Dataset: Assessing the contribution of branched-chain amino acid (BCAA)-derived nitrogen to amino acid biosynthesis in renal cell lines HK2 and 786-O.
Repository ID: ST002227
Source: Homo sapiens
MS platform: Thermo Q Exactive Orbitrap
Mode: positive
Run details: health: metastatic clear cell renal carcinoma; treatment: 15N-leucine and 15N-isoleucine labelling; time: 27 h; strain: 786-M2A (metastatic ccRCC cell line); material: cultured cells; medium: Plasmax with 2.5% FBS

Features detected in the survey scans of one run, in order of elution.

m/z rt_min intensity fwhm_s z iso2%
128.939 17.63 1.1e6 15 - -
732.801 17.63 9.2e5 12 - -
692.783 17.63 8.1e5 8 - -
436.840 17.63 7.0e5 10 - -
144.920 17.63 3.8e5 7 - -
104.008 17.63 2.9e5 20 - -
662.813 17.63 2.0e5 13 - -
128.929 17.63 1.6e5 20 - -
524.819 17.65 1.1e6 12 - -
608.800 17.65 8.9e5 12 - -
546.802 17.65 8.1e5 9 - -
330.875 17.65 8.0e5 13 - -
630.783 17.65 7.6e5 9 - -
674.746 17.65 6.4e5 9 - -
608.774 17.65 5.2e5 10 - -
652.764 17.65 4.9e5 13 - -
518.786 17.65 4.2e5 12 - -
128.972 17.65 3.8e5 12 - -
144.910 17.65 2.5e5 10 - -
708.756 17.65 2.2e5 8 - -
270.899 17.65 2.1e5 14 - -
640.832 17.65 1.8e5 6 - -
349.195 17.65 1.6e5 27 - -
626.837 17.67 9.0e5 13 - -
710.819 17.67 7.6e5 13 - -
458.873 17.67 5.7e5 13 - -
374.866 17.67 5.5e5 12 - -
584.756 17.67 4.3e5 10 - -
730.738 17.67 2.1e5 6 - -
504.810 17.67 2.1e5 9 - -
690.720 17.67 2.0e5 8 - -
566.836 17.67 1.7e5 8 - -
442.836 17.67 1.6e5 10 - -
478.792 17.69 8.6e5 12 - -
374.891 17.69 5.1e5 12 - -
686.774 17.69 4.2e5 12 - -
748.774 17.69 3.6e5 10 - -
646.756 17.69 3.3e5 9 - -
480.791 17.69 2.2e5 8 - -
668.737 17.69 2.2e5 6 - -
226.910 17.69 1.8e5 13 - -
640.749 17.69 1.6e5 8 - -
558.829 17.71 9.2e5 13 - -
518.811 17.71 6.5e5 12 - -
456.811 17.71 6.0e5 12 - -
228.006 17.71 5.4e5 19 - -
602.793 17.71 4.7e5 10 - -
290.909 17.71 4.7e5 12 - -
80.954 17.71 4.6e5 16 - -
540.793 17.71 3.5e5 10 - -
642.810 17.71 3.4e5 12 - -
726.791 17.71 3.3e5 12 - -
494.767 17.71 3.0e5 12 - -
562.774 17.71 2.6e5 9 - -
474.847 17.71 2.4e5 12 - -
520.809 17.71 1.7e5 5 - -
452.814 17.71 1.6e5 10 - -
498.828 17.71 1.1e5 10 - -
582.810 17.71 1.1e5 8 - -
230.907 17.71 1.1e5 12 - -
138.919 17.71 1.0e5 17 - -
434.829 17.73 8.9e5 10 - -
496.829 17.73 8.9e5 12 - -
412.847 17.73 8.8e5 13 - -
580.811 17.73 7.0e5 12 - -
664.793 17.73 6.9e5 10 - -
284.875 17.73 6.1e5 13 - -
202.891 17.73 5.8e5 14 - -
284.866 17.73 5.3e5 18 - -
428.795 17.73 4.2e5 10 - -
324.859 17.73 3.9e5 14 - -
624.774 17.73 2.7e5 12 - -
346.849 17.73 2.5e5 12 - -
450.803 17.73 2.4e5 10 - -
414.819 17.73 2.3e5 9 - -
374.826 17.73 2.3e5 12 - -
702.749 17.73 1.8e5 9 - -
618.766 17.73 1.7e5 8 - -
472.785 17.73 1.6e5 9 - -
250.877 17.73 1.6e5 6 - -
534.759 17.73 1.5e5 10 - -
368.819 17.73 1.2e5 6 - -
436.826 17.73 9.8e4 9 - -
328.865 17.75 1.1e6 13 - -
388.802 17.75 5.1e5 9 - -
366.821 17.75 4.0e5 10 - -
240.886 17.75 3.2e5 15 - -
574.803 17.75 2.7e5 10 - -
390.830 17.75 2.7e5 13 - -
344.839 17.75 2.4e5 12 - -
512.803 17.75 2.2e5 10 - -
144.879 17.75 1.8e5 10 - -
534.784 17.75 1.7e5 12 - -
430.821 17.75 1.6e5 10 - -
560.828 17.75 1.5e5 10 - -
330.863 17.75 1.4e5 15 - -
164.897 17.75 1.3e5 10 - -
600.730 17.75 1.2e5 8 - -
120.972 17.75 1.1e5 9 - -
218.895 17.78 7.0e5 21 - -
